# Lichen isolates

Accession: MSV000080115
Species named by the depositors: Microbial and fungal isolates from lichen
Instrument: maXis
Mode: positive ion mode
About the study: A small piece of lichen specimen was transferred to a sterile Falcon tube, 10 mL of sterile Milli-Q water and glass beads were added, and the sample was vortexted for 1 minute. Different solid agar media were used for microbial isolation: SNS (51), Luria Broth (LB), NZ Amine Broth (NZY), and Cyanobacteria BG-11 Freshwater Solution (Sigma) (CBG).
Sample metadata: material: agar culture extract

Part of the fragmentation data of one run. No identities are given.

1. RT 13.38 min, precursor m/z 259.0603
259.0574;999 188.0462;452 244.0389;424 160.0516;363 173.0190;307 216.0431;279 145.0310;268 198.0293;257 192.0369;246 162.0233;240 128.9639;223 91.0549;212 139.1476;206 175.0328;206 217.0458;206 129.9127;201

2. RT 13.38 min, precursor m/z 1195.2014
589.0984;999 590.1002;305 287.0563;152 571.0858;117 275.0540;112 591.1073;103 259.0599;101 243.0295;62 288.0608;52 529.0764;50 557.0696;50 501.0766;49 511.0618;49 561.0970;43 313.0345;42 303.0493;40 231.0285;38 558.0770;35 592.1044;33 572.0895;32 497.0490;29 470.0586;29

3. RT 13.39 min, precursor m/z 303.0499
290.0418;999 244.0341;500 287.0512;412 241.0471;259 216.0424;223 227.0340;216 291.0453;201 255.0313;178 217.0451;161 187.0376;157 204.0362;157 176.0460;141 303.0502;139 213.0556;129 215.0321;124 160.0544;120 189.0498;114 269.0478;114 197.0698;107 231.0345;99 247.0555;97 275.0519;96

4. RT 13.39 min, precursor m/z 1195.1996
589.0975;999 590.1025;322 591.1028;120 287.0546;111 571.0843;100 275.0545;94 259.0590;72 288.0596;62 530.0926;57 529.0759;57 561.1020;52 558.0753;51 273.0383;47 511.0660;45 331.0454;44 231.0276;39 260.0664;36 557.0667;35 243.0281;34 501.0818;34 607.1058;34 303.0500;33

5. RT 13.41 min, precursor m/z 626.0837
611.0801;999 593.0693;483 612.0836;370 551.0552;307 589.1000;133 280.0355;116 335.0175;112 491.0372;109 253.0092;105 285.0397;99 492.0414;97 594.0751;94 380.0448;91 535.0610;88 511.0685;85 534.0540;83 365.0229;76 552.0681;76 281.0331;70 336.0199;69 352.0515;68 520.0441;67

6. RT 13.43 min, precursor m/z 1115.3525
629.0912;999 611.0797;364 630.0885;331 551.0573;155 612.0743;139 593.0738;98 579.0482;88 631.0911;87 296.0295;59 380.0468;55 594.0690;53 595.0769;53 337.0378;53 509.2435;53 253.0181;52 336.0202;50 553.0701;49 523.0551;48 589.0848;48 511.1836;46 613.0915;46 578.0410;43

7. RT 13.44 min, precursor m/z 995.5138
509.2508;999 510.2526;311 449.2273;133 511.2586;72 450.2325;53 477.2269;53 478.2278;21 512.2641;15 418.2118;11

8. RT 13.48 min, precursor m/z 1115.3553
629.0885;999 611.0753;380 630.0876;367 579.0602;179 593.0743;155 612.0839;153 631.0953;125 427.2460;102 552.0590;92 311.0164;85 581.0626;81 428.2707;80 542.1929;80 632.1914;80 551.0590;77 480.1551;74 510.2460;74 632.1033;69 850.2961;66 531.2311;65 534.0436;64 609.7498;64

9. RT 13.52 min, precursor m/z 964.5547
337.2731;999 478.2928;801 479.2938;276 338.2755;229 500.2801;53 339.2806;49 956.5923;38 480.2961;34 460.2808;31 306.2805;29 453.2348;18 457.2227;18 476.2046;18 955.5745;18 260.2173;17 263.2429;17 247.9312;17 501.2815;16 425.7704;16 355.1369;15 332.9726;15 629.0903;15

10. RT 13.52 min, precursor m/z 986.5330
500.2736;999 337.2718;569 501.2766;466 457.2315;375 478.2877;290 164.0087;205 479.3032;196 427.2550;140 338.2736;121 458.2343;114 522.2571;108 516.2499;95 502.2778;91 570.2727;80 318.9521;79 497.7244;69 523.2459;69 571.2777;69 459.2312;64 382.7431;63 298.8341;61 360.9232;61

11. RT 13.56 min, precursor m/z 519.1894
519.1873;999 292.0963;221 124.9371;169 250.0806;149 185.9881;147 184.0719;120 461.1961;117 118.0791;113 228.1037;113 479.2175;110 462.2026;101 130.9629;93 185.0735;92 90.9030;90 259.0693;83 249.0106;81 293.1078;81 516.2825;81 117.0738;79 193.0809;79 293.0821;79 72.0614;77

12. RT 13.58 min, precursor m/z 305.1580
305.1559;999 266.1019;88 131.0880;82 263.2407;72 290.0479;71 216.9664;69 213.9573;68 227.8861;68 260.2043;68 245.0874;64 303.2022;62 198.0544;60 164.8781;58 265.8628;58 303.1641;58 211.9648;57 268.9874;54 179.8872;53 195.9481;53 240.0226;53 190.0560;50 303.1399;50
